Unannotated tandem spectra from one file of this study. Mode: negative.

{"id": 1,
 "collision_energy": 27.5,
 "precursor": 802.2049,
 "peak_mz": [740.2117, 739.2091, 285.0387, 284.0326, 256.0349, 255.0298, 227.0349, 151.0038, 61.9883],
 "i": [15.6, 75.4, 19.1, 100.0, 9.2, 64.5, 33.5, 4.3, 54.0]}

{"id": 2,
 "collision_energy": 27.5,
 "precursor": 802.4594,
 "peak_mz": [61.9883],
 "i": [100.0]}

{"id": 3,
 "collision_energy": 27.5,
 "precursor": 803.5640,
 "peak_mz": [61.9883],
 "i": [100.0]}

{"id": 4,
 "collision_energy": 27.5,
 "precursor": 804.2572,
 "peak_mz": [61.9883],
 "i": [100.0]}

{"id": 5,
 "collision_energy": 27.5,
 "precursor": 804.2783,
 "peak_mz": [61.9883],
 "i": [100.0]}

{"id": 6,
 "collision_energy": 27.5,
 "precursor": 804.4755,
 "peak_mz": [309.2066, 277.2169, 197.1183, 61.9883],
 "i": [5.7, 16.8, 3.6, 100.0]}

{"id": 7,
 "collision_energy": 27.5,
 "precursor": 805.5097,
 "peak_mz": [292.2000, 291.1965, 277.2173, 195.1389, 111.0816],
 "i": [9.3, 100.0, 4.1, 6.0, 9.1]}

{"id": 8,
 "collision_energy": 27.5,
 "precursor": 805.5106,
 "peak_mz": [294.2153, 293.2123, 275.2014, 253.0928, 223.1339, 195.1391, 61.9883],
 "i": [9.7, 100.0, 5.4, 17.0, 4.7, 8.0, 3.9]}

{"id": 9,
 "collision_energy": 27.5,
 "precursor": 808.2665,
 "peak_mz": [61.9883],
 "i": [100.0]}

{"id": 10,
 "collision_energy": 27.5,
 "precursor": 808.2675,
 "peak_mz": [61.9883],
 "i": [100.0]}

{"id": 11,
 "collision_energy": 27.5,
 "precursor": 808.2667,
 "peak_mz": [61.9883],
 "i": [100.0]}

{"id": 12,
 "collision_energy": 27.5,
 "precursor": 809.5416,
 "peak_mz": [294.2154, 293.2123, 279.2327, 185.1182],
 "i": [9.6, 100.0, 10.2, 6.3]}

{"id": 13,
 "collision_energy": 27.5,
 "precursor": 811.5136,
 "peak_mz": [745.6815, 235.1313, 80.8776, 71.0994, 71.0960, 61.9883, 58.9599],
 "i": [10.2, 7.4, 7.2, 15.9, 9.8, 100.0, 6.8]}

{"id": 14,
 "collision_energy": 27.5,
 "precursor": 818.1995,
 "peak_mz": [756.2004, 755.2037, 594.1551, 593.1509, 446.0865, 286.0436, 285.0403, 284.0323, 283.0248, 256.0350, 255.0298, 229.0505, 227.0351, 61.9883, 59.0139],
 "i": [4.8, 21.9, 17.0, 100.0, 4.4, 9.0, 98.7, 41.5, 45.0, 4.2, 36.0, 3.2, 11.8, 34.9, 3.1]}

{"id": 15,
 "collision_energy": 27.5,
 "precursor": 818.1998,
 "peak_mz": [756.2065, 755.2037, 285.0392, 284.0326, 256.0351, 255.0298, 229.0499, 228.0392, 227.0348, 151.0035, 61.9883],
 "i": [18.2, 84.7, 33.0, 100.0, 8.9, 68.0, 4.6, 4.1, 36.9, 5.1, 77.6]}

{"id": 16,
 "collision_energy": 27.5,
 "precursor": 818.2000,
 "peak_mz": [756.2069, 755.2040, 301.0320, 300.0273, 284.0328, 272.0287, 271.0247, 255.0297, 243.0297, 178.9984, 167.0347, 151.0039, 61.9883],
 "i": [14.6, 64.6, 13.1, 100.0, 3.1, 4.6, 57.8, 28.5, 10.2, 3.2, 4.9, 5.4, 5.7]}

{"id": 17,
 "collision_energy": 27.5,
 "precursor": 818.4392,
 "peak_mz": [61.9883],
 "i": [100.0]}

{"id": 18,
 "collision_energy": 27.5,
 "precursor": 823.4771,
 "peak_mz": [556.0230, 527.2885, 291.1961, 277.2169, 194.1464, 183.1192, 162.9786, 70.0355, 61.9883],
 "i": [17.6, 18.9, 56.1, 48.8, 14.2, 15.1, 15.8, 76.9, 100.0]}

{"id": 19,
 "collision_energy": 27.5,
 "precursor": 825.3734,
 "peak_mz": [117.9287, 116.9286, 99.9258],
 "i": [5.5, 100.0, 13.4]}

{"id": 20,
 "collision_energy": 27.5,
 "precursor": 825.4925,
 "peak_mz": [796.2853, 771.3882, 588.6887, 377.6975, 308.7578, 293.2120, 277.2165, 176.9354, 95.0986, 79.0419, 61.9883],
 "i": [17.6, 17.9, 17.3, 15.1, 15.8, 40.8, 45.7, 15.8, 14.8, 13.5, 100.0]}

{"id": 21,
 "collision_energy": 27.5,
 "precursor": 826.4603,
 "peak_mz": [61.9883],
 "i": [100.0]}

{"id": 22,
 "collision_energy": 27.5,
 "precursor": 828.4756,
 "peak_mz": [61.9883],
 "i": [100.0]}

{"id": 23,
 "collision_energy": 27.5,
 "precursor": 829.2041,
 "peak_mz": [740.2100, 739.2089, 285.0387, 284.0324, 255.0297, 227.0347, 88.9880, 60.9931],
 "i": [5.4, 22.4, 4.2, 20.0, 12.6, 7.6, 100.0, 18.9]}

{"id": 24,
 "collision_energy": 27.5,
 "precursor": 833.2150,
 "peak_mz": [833.2142, 399.0566, 332.0704, 331.0669, 313.0564, 256.0740, 169.0139, 168.0063, 149.9958, 125.0245, 124.0166, 123.0089, 61.9883],
 "i": [9.8, 20.7, 7.0, 100.0, 8.2, 4.4, 5.9, 55.1, 24.2, 46.9, 12.3, 4.9, 20.5]}

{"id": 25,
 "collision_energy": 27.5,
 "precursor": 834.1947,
 "peak_mz": [772.2017, 771.1987, 610.1462, 609.1451, 463.0864, 462.0800, 302.0385, 301.0352, 300.0266, 299.0196, 272.0282, 271.0247, 255.0316, 243.0296, 151.0039],
 "i": [21.5, 91.7, 3.7, 24.2, 3.8, 19.3, 4.2, 47.0, 37.9, 100.0, 3.5, 58.2, 4.3, 5.2, 8.4]}

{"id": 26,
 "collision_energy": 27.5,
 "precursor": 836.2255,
 "peak_mz": [433.1503, 271.0977, 256.0741, 241.0506, 61.9883],
 "i": [21.3, 19.5, 15.2, 5.5, 100.0]}

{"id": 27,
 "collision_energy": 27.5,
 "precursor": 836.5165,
 "peak_mz": [61.9883],
 "i": [100.0]}

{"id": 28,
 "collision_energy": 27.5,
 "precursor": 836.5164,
 "peak_mz": [61.9883],
 "i": [100.0]}

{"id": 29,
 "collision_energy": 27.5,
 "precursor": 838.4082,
 "peak_mz": [61.9883],
 "i": [100.0]}

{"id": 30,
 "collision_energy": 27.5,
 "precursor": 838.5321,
 "peak_mz": [61.9883],
 "i": [100.0]}

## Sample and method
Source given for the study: Arundina graminifolia
Acquired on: Q Exactive
Data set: Reference metabolome of Arundina graminifolia, several tissues, redundant spectra removed
